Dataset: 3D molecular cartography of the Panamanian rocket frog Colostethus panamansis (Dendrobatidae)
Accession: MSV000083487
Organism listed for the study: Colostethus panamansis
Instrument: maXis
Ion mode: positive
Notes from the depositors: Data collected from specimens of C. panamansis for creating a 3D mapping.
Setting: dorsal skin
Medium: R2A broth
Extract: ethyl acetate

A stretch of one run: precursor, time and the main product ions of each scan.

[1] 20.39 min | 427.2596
298.166=100
382.231=62
409.287=23
382.265=21
158.964=12
213.114=12
299.167=11
195.102=10
210.147=9
168.111=9
383.240=8
185.114=8
424.454=8
325.168=8
108.085=7
164.997=7
337.219=7
336.227=6
157.129=6
381.294=6
131.069=5
391.189=5

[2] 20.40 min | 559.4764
158.966=100
216.926=61
226.952=41
218.919=26
228.096=19
263.960=17
352.902=17
131.008=16
190.041=13
235.129=13
235.162=13
526.775=12
179.069=12
226.032=12
236.025=12
253.141=12
369.032=11
232.895=11
339.001=11
157.026=11
358.952=11
412.276=11

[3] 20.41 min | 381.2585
291.168=100
336.228=68
234.112=59
337.229=24
292.172=22
112.075=20
225.158=19
279.169=19
126.092=15
236.128=13
263.139=12
180.102=12
178.087=9
206.117=8
280.175=7
168.100=7
235.113=6
320.191=5
263.177=5
157.133=5
322.212=5
306.217=5

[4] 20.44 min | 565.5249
282.279=100
310.310=94
311.314=21
283.280=20
299.306=18
309.327=16
327.333=15
281.293=11
300.308=5
312.314=4
328.339=3
158.965=3
226.950=2
284.282=2

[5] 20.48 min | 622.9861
540.007=100
477.988=41
558.015=23
475.995=22
393.970=19
455.988=17
541.013=14
415.971=12
413.977=12
478.995=9
351.958=9
331.952=9
457.979=8
416.962=6
395.971=5
289.937=5
269.937=5
373.964=5
559.014=5
290.923=5

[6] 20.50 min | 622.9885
540.004=100
477.989=51
558.018=25
393.973=22
475.995=20
455.986=20
541.011=10
413.976=10
290.932=9
415.971=9
289.945=9
457.986=7
329.957=6
476.993=6
351.959=6
414.974=5
373.957=5
391.968=5

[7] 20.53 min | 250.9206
158.926=100
194.949=94
176.938=44
214.914=24
166.952=19
186.920=15
212.962=14
222.943=12
140.918=12
240.953=12
142.914=11
191.944=9
148.949=9
232.929=8
142.944=7
242.031=7
180.138=7
97.998=7
188.914=6
152.025=6
172.982=6
204.908=6

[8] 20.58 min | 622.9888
540.005=100
558.017=34
477.987=33
475.992=21
413.980=18
393.974=18
455.986=16
415.971=13
541.010=12
331.953=12
351.960=11
559.021=7
457.979=7
289.941=6
353.959=5
269.935=4
478.982=4
247.933=4
311.949=4

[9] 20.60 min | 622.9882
540.005=100
477.988=42
558.017=26
475.993=25
393.971=25
455.985=21
415.973=16
541.012=15
331.953=15
413.975=15
289.943=10
351.959=9
457.981=8
287.948=7
395.969=6
478.982=5
353.957=5
290.928=5
333.947=5
559.022=4
416.961=4
204.973=4

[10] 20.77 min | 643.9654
602.026=100
487.258=53
367.815=52
393.755=50
490.767=49
550.693=47
339.877=46
535.789=46
552.713=46
641.441=46
287.938=44
452.910=43
498.757=43
465.821=43
169.941=42
622.016=42
413.778=41
424.715=41
452.825=41
472.886=40
483.551=40
603.026=40

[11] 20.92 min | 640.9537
602.026=100
291.049=41
233.080=38
579.929=37
143.982=34
582.085=34
281.138=32
445.851=31
312.828=30
520.751=30
473.880=29
575.814=29

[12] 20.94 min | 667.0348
622.031=100
623.032=15
540.003=11
624.013=3
605.654=3
454.769=3
640.085=3
393.967=2
351.953=2
444.923=2
155.035=2
274.922=2
515.769=2
413.842=2
533.578=2
415.972=2
277.017=2
478.016=2

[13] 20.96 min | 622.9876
540.006=100
477.988=40
558.016=31
475.992=24
393.970=22
413.976=20
455.985=17
415.974=15
331.952=13
541.008=10
351.959=9
353.955=7
289.942=7
457.985=5
329.957=5
125.992=4
269.934=4
559.018=4
287.943=4
373.963=4
311.948=4
